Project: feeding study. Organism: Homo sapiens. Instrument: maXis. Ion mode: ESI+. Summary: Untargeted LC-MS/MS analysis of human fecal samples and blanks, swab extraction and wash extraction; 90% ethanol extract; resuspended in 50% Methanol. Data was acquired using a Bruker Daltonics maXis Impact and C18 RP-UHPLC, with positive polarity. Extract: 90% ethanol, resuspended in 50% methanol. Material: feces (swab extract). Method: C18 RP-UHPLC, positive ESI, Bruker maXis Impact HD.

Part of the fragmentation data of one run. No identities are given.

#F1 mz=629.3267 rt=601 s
329.1621 : 100%
627.5447 : 72%
197.0819 : 61%
255.1255 : 60%
123.0431 : 59%
195.1033 : 58%
237.1134 : 55%
123.0821 : 54%
311.1525 : 54%
209.0806 : 52%
181.0863 : 51%
137.0602 : 45%
341.1604 : 43%
97.0660 : 40%
323.1508 : 39%
251.1320 : 37%
295.1585 : 37%
325.1675 : 33%
139.0782 : 33%
169.0870 : 32%
369.1972 : 31%
193.0852 : 30%

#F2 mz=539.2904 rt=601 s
282.2837 : 100%
123.0435 : 63%
123.0824 : 60%
237.1138 : 58%
181.0845 : 39%
124.0875 : 38%
537.3057 : 37%
137.0982 : 34%
209.0803 : 34%
223.0970 : 33%
193.0866 : 32%
295.1559 : 31%
251.1304 : 30%
179.0719 : 30%
163.0750 : 28%
277.1457 : 27%
539.2908 : 27%
97.0656 : 26%
151.1502 : 25%
109.0663 : 24%
299.3103 : 24%
281.3006 : 23%

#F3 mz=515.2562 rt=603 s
123.0824 : 100%
181.0871 : 90%
123.0425 : 87%
195.1026 : 64%
237.1150 : 63%
137.0592 : 57%
197.0814 : 47%
139.0772 : 46%
179.1106 : 45%
255.1238 : 40%
251.1320 : 38%
223.0979 : 37%
209.0826 : 37%
137.0981 : 34%
109.1022 : 34%
512.5139 : 33%
183.0661 : 31%
124.0879 : 30%
97.0663 : 30%
267.1264 : 29%
111.0838 : 29%
169.0885 : 28%

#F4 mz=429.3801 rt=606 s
165.0938 : 100%
177.0935 : 22%
163.1148 : 21%
149.0982 : 20%
205.1255 : 20%
123.0824 : 14%
219.1400 : 14%
191.1089 : 14%
429.3813 : 13%
167.0731 : 11%
166.0984 : 10%
139.0773 : 9%
175.1133 : 8%
124.0883 : 8%
135.0829 : 7%
179.1082 : 7%
137.0981 : 6%
109.1026 : 6%
137.0603 : 5%
159.1203 : 5%
233.1561 : 5%
201.1320 : 5%

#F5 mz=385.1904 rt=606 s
255.1237 : 100%
123.0821 : 79%
123.0436 : 74%
137.0980 : 47%
183.0656 : 41%
97.0664 : 40%
139.0768 : 36%
181.0885 : 35%
109.1032 : 31%
99.0452 : 30%
109.0650 : 30%
237.1127 : 30%
137.0596 : 30%
123.1196 : 28%
179.1099 : 27%
195.1049 : 26%
179.0741 : 26%
124.0875 : 25%
95.0870 : 22%
253.1092 : 18%
121.1037 : 18%
121.0650 : 17%

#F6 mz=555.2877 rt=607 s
123.0435 : 100%
181.0859 : 94%
237.1141 : 87%
123.0817 : 85%
251.1304 : 62%
295.1591 : 59%
195.1015 : 59%
209.0818 : 53%
197.0829 : 50%
193.0868 : 49%
124.0889 : 47%
223.0981 : 43%
137.0977 : 43%
97.0657 : 42%
295.1174 : 40%
109.1033 : 40%
311.1541 : 40%
553.2913 : 38%
309.1723 : 36%
179.1096 : 33%
179.0709 : 31%
113.0611 : 30%

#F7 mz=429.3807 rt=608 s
165.0939 : 100%
163.1144 : 25%
177.0945 : 20%
205.1263 : 18%
123.0831 : 14%
191.1097 : 14%
166.0968 : 14%
167.0731 : 14%
429.3792 : 13%
149.0977 : 13%
219.1413 : 12%
124.0876 : 12%
137.0980 : 12%
175.1140 : 9%
151.0779 : 8%
109.1031 : 7%
201.1313 : 7%
139.0777 : 7%
123.0428 : 6%
179.1098 : 6%
121.1025 : 6%
203.1112 : 5%

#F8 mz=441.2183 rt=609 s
123.0436 : 100%
123.0825 : 88%
124.0894 : 71%
237.1148 : 67%
109.1040 : 57%
139.0765 : 55%
97.0660 : 42%
179.0703 : 41%
137.0600 : 38%
193.0873 : 37%
251.1301 : 35%
179.1102 : 34%
137.0989 : 33%
195.1013 : 31%
113.0608 : 30%
209.0831 : 29%
439.2384 : 29%
121.0646 : 28%
95.0867 : 28%
121.1017 : 26%
181.0863 : 25%
111.0810 : 24%

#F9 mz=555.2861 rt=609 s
123.0826 : 100%
123.0432 : 91%
181.0861 : 79%
195.1023 : 72%
97.0672 : 59%
251.1294 : 53%
295.1567 : 52%
137.0595 : 51%
237.1138 : 51%
137.0966 : 47%
124.0879 : 45%
179.0703 : 44%
193.0866 : 43%
311.1528 : 43%
267.1222 : 40%
179.1088 : 37%
209.0813 : 37%
295.1204 : 36%
113.0614 : 35%
553.3093 : 32%
555.2934 : 31%
211.0972 : 30%

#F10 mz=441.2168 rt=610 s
123.0821 : 100%
124.0887 : 90%
123.0434 : 73%
237.1143 : 58%
181.0875 : 52%
139.0776 : 48%
209.0831 : 46%
193.0870 : 46%
121.1025 : 41%
97.0661 : 39%
197.0821 : 38%
179.0717 : 38%
183.0656 : 36%
195.1025 : 35%
255.1224 : 33%
179.1086 : 33%
137.0970 : 32%
267.1231 : 32%
109.1022 : 31%
121.0656 : 30%
123.1178 : 29%
235.1340 : 29%

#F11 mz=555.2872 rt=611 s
123.0439 : 100%
123.0822 : 76%
195.1032 : 66%
124.0881 : 59%
181.0861 : 55%
251.1304 : 47%
311.1519 : 46%
137.0599 : 40%
237.1138 : 37%
255.1236 : 37%
209.0821 : 35%
295.1564 : 33%
179.1069 : 32%
223.0975 : 32%
121.1031 : 31%
109.0664 : 31%
235.1357 : 30%
193.0882 : 30%
137.0971 : 30%
553.3044 : 29%
307.1556 : 27%
295.1210 : 27%

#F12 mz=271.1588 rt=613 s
123.0832 : 100%
137.0972 : 48%
109.1023 : 36%
97.0669 : 35%
133.1045 : 33%
121.1037 : 26%
113.0613 : 25%
109.0645 : 22%
139.1141 : 20%
119.0872 : 20%
135.0824 : 20%
111.0816 : 19%
123.1188 : 19%
105.0733 : 18%
91.0565 : 18%
151.0772 : 17%
145.1033 : 16%
151.1136 : 15%
195.1408 : 15%
107.0868 : 15%
135.1166 : 14%
101.0630 : 14%
